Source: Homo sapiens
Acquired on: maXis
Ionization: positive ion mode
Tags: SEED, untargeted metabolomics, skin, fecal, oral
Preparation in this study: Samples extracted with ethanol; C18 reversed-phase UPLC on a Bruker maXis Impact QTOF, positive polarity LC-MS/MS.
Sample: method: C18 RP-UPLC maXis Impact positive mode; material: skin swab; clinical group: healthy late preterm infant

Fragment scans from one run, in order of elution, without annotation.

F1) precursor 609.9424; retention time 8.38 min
large (>50%)	337.107 447.300 563.395 607.415

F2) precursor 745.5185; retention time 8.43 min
large (>50%)	745.520
small (<10%)	310.293 337.109 365.146 742.448 743.489

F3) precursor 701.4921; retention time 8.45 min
large (>50%)	701.492
small (<10%)	309.285 311.291 337.109 365.144 659.300

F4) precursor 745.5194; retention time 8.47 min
large (>50%)	745.519
small (<10%)	310.287 337.104 742.487

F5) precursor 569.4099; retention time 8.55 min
large (>50%)	569.412
small (<10%)	368.359 369.360 567.367 567.868

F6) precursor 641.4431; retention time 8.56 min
large (>50%)	641.444
small (<10%)	117.099 175.136 305.159 325.202 337.110 338.114 389.260 447.298 639.416

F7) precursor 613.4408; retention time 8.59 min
large (>50%)	613.437
medium (10-50%)	611.417 611.911
small (<10%)	337.103 610.325 610.408 610.897

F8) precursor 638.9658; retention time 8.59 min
large (>50%)	325.202 337.111
medium (10-50%)	117.094 186.125 283.265 309.285 326.211 338.113 447.301 563.379

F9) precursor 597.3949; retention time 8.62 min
large (>50%)	597.399
medium (10-50%)	574.391
small (<10%)	315.106 574.900 595.366

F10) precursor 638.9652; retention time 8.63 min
large (>50%)	325.203 337.107
medium (10-50%)	186.119 389.260 635.425 637.370 637.437

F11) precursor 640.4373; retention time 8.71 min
large (>50%)	640.434
medium (10-50%)	325.202 337.112
small (<10%)	115.078 326.211 353.195 637.424 638.425

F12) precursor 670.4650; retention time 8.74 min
large (>50%)	670.465
small (<10%)	117.095 233.180 325.197 337.112 365.141 667.414 667.525 668.417 668.526

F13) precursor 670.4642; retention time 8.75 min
large (>50%)	670.465
small (<10%)	117.095 157.106 233.176 325.206 365.141 389.256 667.407 667.519 668.410

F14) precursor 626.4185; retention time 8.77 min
large (>50%)	623.040
medium (10-50%)	541.015 624.043 626.419
small (<10%)	479.002 540.015 559.029 603.413 622.039 623.386

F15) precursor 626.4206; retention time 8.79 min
large (>50%)	623.041
medium (10-50%)	624.042 626.420
small (<10%)	477.994 478.998 541.015 559.027 622.040 623.381

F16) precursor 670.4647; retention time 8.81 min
large (>50%)	670.466
small (<10%)	117.091 365.142 389.251 407.207 447.297 505.337 621.433 667.415 668.419

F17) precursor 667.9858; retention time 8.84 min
large (>50%)	157.103 175.136 313.203 331.211 365.146 447.301 505.349 563.391 621.423 664.472

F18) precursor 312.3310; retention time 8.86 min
large (>50%)	149.062 312.331
medium (10-50%)	105.036
small (<10%)	88.079 150.064

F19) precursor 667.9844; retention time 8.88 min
large (>50%)	115.080 325.203 337.111
medium (10-50%)	186.130 365.141 664.472 665.497

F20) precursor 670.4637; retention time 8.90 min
large (>50%)	670.461
small (<10%)	115.068 197.010 271.087 337.106 407.218 620.414 667.408 668.416 668.940

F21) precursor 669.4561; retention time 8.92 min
large (>50%)	669.457
small (<10%)	115.078 197.011 233.033 325.203 337.117 365.142 666.749 667.095 667.411

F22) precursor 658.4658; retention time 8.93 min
large (>50%)	655.440 655.940
medium (10-50%)	115.079 117.092 387.239 656.445
small (<10%)	369.230 445.282 447.298 656.941

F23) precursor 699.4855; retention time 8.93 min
large (>50%)	699.486
small (<10%)	117.092 311.298 337.102 505.344 697.451

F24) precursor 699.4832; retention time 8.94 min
large (>50%)	699.485
small (<10%)	117.092 157.105 337.111 338.107 447.294 505.347 563.378

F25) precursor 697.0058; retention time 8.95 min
large (>50%)	117.092 215.148 447.297 679.461 694.480
medium (10-50%)	371.246 692.181

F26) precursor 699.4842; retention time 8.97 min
large (>50%)	699.484
small (<10%)	117.092 157.108 233.177 337.111 389.256 505.340 563.385 621.440 679.469

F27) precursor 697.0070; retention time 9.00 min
large (>50%)	117.093 337.109 389.255 447.294 505.340 563.395 621.423 694.475 695.479
medium (10-50%)	186.126

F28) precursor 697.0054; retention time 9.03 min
large (>50%)	384.332 665.606
medium (10-50%)	186.126 389.263 401.357 505.339 564.391 621.423 693.461 694.462

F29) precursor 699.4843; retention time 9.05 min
large (>50%)	699.483
medium (10-50%)	384.330 401.358 665.606
small (<10%)	355.303 385.335 386.341 402.362 447.297 666.611

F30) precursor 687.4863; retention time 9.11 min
large (>50%)	684.461 684.961
medium (10-50%)	115.077 117.092 445.280 447.304 563.383 685.464 685.969
small (<10%)	387.237

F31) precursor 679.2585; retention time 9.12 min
large (>50%)	365.141
medium (10-50%)	337.109 366.145 381.391 645.636
small (<10%)	87.045 108.087 338.112 367.146 677.456

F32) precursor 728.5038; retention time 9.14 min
large (>50%)	728.507
small (<10%)	117.098 389.261 447.299 621.420 724.471 724.971 725.472

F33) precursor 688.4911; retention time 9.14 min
large (>50%)	684.963 685.464
medium (10-50%)	115.076 685.966
small (<10%)	185.120 387.238 445.280 505.338 661.950 686.467

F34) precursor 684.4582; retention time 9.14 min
large (>50%)	684.461
medium (10-50%)	381.389 645.635
small (<10%)	115.076 365.141 367.142 382.391 646.643 661.957 681.451

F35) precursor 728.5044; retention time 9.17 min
large (>50%)	728.506
small (<10%)	117.093 233.179 389.255 447.302 505.342 563.390 621.425 724.973 725.472

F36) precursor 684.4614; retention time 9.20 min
large (>50%)	684.461
medium (10-50%)	381.391
small (<10%)	337.109 365.138 366.149 367.150 382.396 645.643 646.644 680.942

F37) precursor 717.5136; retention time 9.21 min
large (>50%)	117.092 175.135 389.256 447.299 505.341 563.382 621.424
medium (10-50%)	233.177 313.200 679.468

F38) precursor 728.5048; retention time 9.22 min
large (>50%)	728.504
small (<10%)	117.094 175.134 337.108 389.254 447.296 505.338 563.381 621.428 679.467

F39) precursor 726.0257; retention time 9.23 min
large (>50%)	117.093 337.107 447.290 505.341 563.388 723.397
medium (10-50%)	186.122 621.430 724.403 724.470

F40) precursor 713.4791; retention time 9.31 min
large (>50%)	713.480
medium (10-50%)	115.078
small (<10%)	337.109 387.239 389.256 445.282 447.294 563.387 679.467 711.437

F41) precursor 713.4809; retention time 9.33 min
large (>50%)	713.481
small (<10%)	115.076 337.107 389.261 445.281 447.300 503.328 563.384 690.478 711.434

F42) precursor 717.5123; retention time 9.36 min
large (>50%)	713.985 714.483
medium (10-50%)	387.243 714.983
small (<10%)	115.078 173.118 311.183 447.291 713.486 715.486

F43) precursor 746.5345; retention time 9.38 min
large (>50%)	117.092 175.135 389.255 447.298 505.339 563.380 621.424
medium (10-50%)	233.177 679.467 737.506

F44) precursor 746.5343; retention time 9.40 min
large (>50%)	117.092 175.135 389.255 447.298 505.340 563.382 621.425
medium (10-50%)	115.077 233.177 679.467

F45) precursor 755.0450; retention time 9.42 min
large (>50%)	186.126 447.297 505.340 563.380
medium (10-50%)	175.138 233.175 331.211 448.297 621.428 679.461

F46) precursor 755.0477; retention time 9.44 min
large (>50%)	115.077 186.125 389.254 447.297 505.339 563.378 737.505
medium (10-50%)	175.138 313.206 679.462

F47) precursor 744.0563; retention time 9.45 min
large (>50%)	115.077 117.092 175.135 389.253 447.297 505.339 563.385 621.425 679.466 742.498

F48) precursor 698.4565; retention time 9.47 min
large (>50%)	698.457
medium (10-50%)	384.325 675.453
small (<10%)	337.112 475.290 675.969

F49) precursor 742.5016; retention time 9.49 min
large (>50%)	742.501
medium (10-50%)	115.077 447.297
small (<10%)	117.093 175.133 387.239 389.255 445.281 505.341 679.465

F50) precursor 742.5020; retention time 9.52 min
large (>50%)	742.502
small (<10%)	115.078 117.091 233.176 389.251 447.296 503.322 563.379 621.423 679.470

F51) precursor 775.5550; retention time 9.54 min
large (>50%)	117.092 175.136 389.256 447.296 505.340 563.383 621.425 679.469
medium (10-50%)	157.104 737.513

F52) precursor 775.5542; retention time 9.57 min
large (>50%)	117.092 175.135 389.255 447.300 505.340 563.383 621.423
medium (10-50%)	186.126 679.467 737.508

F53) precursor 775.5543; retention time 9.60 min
large (>50%)	117.093 175.135 389.253 447.296 505.340 563.382 621.425
medium (10-50%)	115.077 679.465 737.509

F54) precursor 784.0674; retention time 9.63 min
large (>50%)	117.095 175.138 389.256 447.296 505.339 563.380 621.427 679.481
medium (10-50%)	233.175 737.491

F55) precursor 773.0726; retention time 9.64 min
large (>50%)	117.092 175.134 389.253 447.296 505.340 563.380 621.423 771.523
medium (10-50%)	115.077 679.466

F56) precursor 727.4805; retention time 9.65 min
large (>50%)	727.478
small (<10%)	337.120 704.480

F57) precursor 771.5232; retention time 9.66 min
large (>50%)	771.522
medium (10-50%)	117.093 175.134 389.254 447.295 505.338 563.380 621.423 679.468 737.508

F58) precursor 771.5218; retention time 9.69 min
large (>50%)	771.522
medium (10-50%)	115.076 117.092 505.338 563.379
small (<10%)	313.200 387.241 447.300 621.425 679.471

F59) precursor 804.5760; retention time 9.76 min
large (>50%)	117.092 175.135 389.255 447.295 505.339 563.380 621.426 679.463
medium (10-50%)	186.126 795.547

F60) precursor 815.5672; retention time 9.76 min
large (>50%)	815.566
small (<10%)	175.135 337.109 389.255 447.301 505.345 563.379 621.419 679.464 737.499

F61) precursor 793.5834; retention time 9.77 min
large (>50%)	108.087 115.078 117.092 175.134
medium (10-50%)	99.083 137.107 157.122 166.130 233.177 309.230

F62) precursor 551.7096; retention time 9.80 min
large (>50%)	551.707
small (<10%)	174.075 175.072 203.094 249.061 505.340

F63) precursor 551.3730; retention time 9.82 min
large (>50%)	551.376
medium (10-50%)	174.072
small (<10%)	175.075 203.094 209.032 233.114 247.058 249.066 307.109 423.194

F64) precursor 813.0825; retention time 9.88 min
large (>50%)	117.091 157.107 337.106
medium (10-50%)	338.110 365.137 447.294 505.335 563.373 621.425 737.511

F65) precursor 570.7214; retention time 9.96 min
large (>50%)	570.722
small (<10%)	174.073 175.069 203.094 204.094 232.110 233.110 249.065 261.136 365.152

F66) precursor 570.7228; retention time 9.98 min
large (>50%)	570.719
small (<10%)	174.073 203.098 232.115 233.117 307.112 337.109 365.154 481.231 505.338

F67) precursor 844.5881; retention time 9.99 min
large (>50%)	844.589
small (<10%)	175.134 389.261 447.300 448.302 505.334 563.376 621.417 679.463 737.505

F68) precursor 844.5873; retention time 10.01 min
large (>50%)	844.586
small (<10%)	115.076 157.104 186.127 337.105 621.415 679.463 737.499 738.517 795.564

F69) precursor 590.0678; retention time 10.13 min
large (>50%)	590.068
small (<10%)	149.065 174.074 232.120 559.009

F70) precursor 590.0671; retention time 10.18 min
large (>50%)	590.068
small (<10%)	174.075 177.058 203.092 204.090 232.119 261.132 262.134 289.095 309.105

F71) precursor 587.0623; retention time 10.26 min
large (>50%)	174.073 203.095 558.023
medium (10-50%)	155.075 204.092 232.116 249.063 380.752 438.293 447.297

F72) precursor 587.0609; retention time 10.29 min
large (>50%)	174.075 203.092 558.024
medium (10-50%)	117.092 155.081 232.115 261.138 467.822 563.378 584.404

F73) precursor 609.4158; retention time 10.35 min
large (>50%)	609.414
small (<10%)	174.072 249.068 447.292 525.349

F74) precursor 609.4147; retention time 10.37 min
large (>50%)	609.415
small (<10%)	117.094 155.079 174.076 203.094 204.094 232.114 233.110 447.302 563.381

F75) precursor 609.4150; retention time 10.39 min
large (>50%)	609.415
small (<10%)	174.072 175.069 203.095 232.117 262.131 307.107 447.297 505.333 563.380

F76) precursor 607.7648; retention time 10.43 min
large (>50%)	117.092 155.079 174.074 203.094 232.114 233.112 249.067 261.135 380.246 505.339

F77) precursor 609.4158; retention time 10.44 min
large (>50%)	609.415
small (<10%)	117.092 174.072 203.093 204.093 249.066 351.224 409.270 447.296 563.378

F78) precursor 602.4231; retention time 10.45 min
large (>50%)	351.228 380.251 389.253 409.269 438.292 447.295
medium (10-50%)	438.793 467.311 496.336 505.337

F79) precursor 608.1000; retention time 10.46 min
large (>50%)	155.079 175.071 203.096 232.115 447.294
medium (10-50%)	204.093 249.062 389.251 467.310 563.374

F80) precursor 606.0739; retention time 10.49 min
large (>50%)	174.072 203.090 261.135 313.202 380.755 389.253 447.296 496.837
medium (10-50%)	155.081 563.382

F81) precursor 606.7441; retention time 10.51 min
large (>50%)	174.072 175.071 203.094 232.118 261.136 389.258 438.283 447.294 505.338 563.381

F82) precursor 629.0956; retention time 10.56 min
large (>50%)	629.099
small (<10%)	117.093 174.075 203.096 268.873 286.884 389.262 409.277 467.306 621.432

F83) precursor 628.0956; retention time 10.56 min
large (>50%)	628.096
medium (10-50%)	203.095 232.112 625.040
small (<10%)	331.209 447.276 496.330 505.338 621.417 626.052

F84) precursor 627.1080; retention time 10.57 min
large (>50%)	624.039
medium (10-50%)	542.015 623.034 625.039
small (<10%)	174.072 261.134 447.295 477.996 478.993 505.334

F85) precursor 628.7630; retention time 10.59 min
large (>50%)	628.762
small (<10%)	203.095 233.112 249.064 389.251 409.268 438.297 447.300 467.316 505.340

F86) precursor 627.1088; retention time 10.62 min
large (>50%)	624.036
medium (10-50%)	625.042
small (<10%)	155.080 186.125 203.095 409.266 542.020 563.381 621.422 623.031

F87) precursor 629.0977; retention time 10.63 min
large (>50%)	629.097
small (<10%)	117.093 389.257 409.270 438.294 447.295 467.314 505.335 563.376 621.427

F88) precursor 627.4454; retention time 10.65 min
large (>50%)	624.038
medium (10-50%)	174.074 203.095 232.116 380.245 389.255 447.297 563.383 621.421 625.036

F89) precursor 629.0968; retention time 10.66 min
large (>50%)	629.097
small (<10%)	117.094 232.115 331.211 389.253 409.268 438.291 447.295 505.342 621.416

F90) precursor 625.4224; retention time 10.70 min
large (>50%)	622.032
medium (10-50%)	540.009 623.036
small (<10%)	393.973 475.996 477.992 541.013 558.019

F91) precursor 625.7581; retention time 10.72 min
large (>50%)	622.032 623.034
medium (10-50%)	540.009 624.036
small (<10%)	393.973 475.996 477.993 541.011 558.018 559.022

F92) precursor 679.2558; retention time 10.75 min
large (>50%)	337.105 365.138
medium (10-50%)	288.885 366.142
small (<10%)	190.905 338.108 677.412

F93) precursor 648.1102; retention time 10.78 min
large (>50%)	337.108 648.110
small (<10%)	261.134 338.110 389.254 409.267 438.285 447.298 505.334 525.358

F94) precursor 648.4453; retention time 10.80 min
large (>50%)	648.444
medium (10-50%)	337.107
small (<10%)	338.110 380.252 387.235 389.253 447.290 505.339 563.379 621.424

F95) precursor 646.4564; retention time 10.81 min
large (>50%)	337.106 409.269
medium (10-50%)	174.074 389.254 447.299 467.307 496.330 505.331 563.381 621.418

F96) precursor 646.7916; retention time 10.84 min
large (>50%)	232.113 337.106 380.246 389.252 409.268 438.291 447.295 496.329 621.419
medium (10-50%)	261.138

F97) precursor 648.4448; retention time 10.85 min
large (>50%)	648.444
medium (10-50%)	337.107
small (<10%)	351.224 380.249 389.252 409.270 447.295 496.331 505.335 621.417

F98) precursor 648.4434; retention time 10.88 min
large (>50%)	648.444
small (<10%)	337.107 389.251 409.268 447.296 467.310 496.330 505.337 563.377 621.420

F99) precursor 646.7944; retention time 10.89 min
large (>50%)	337.105 409.268 438.290 447.292 467.309 505.341 563.381
medium (10-50%)	174.073 389.255 621.415

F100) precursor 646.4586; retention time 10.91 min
large (>50%)	337.106 380.243 389.255 409.270 438.293 447.296 467.317 505.340 563.380 621.424
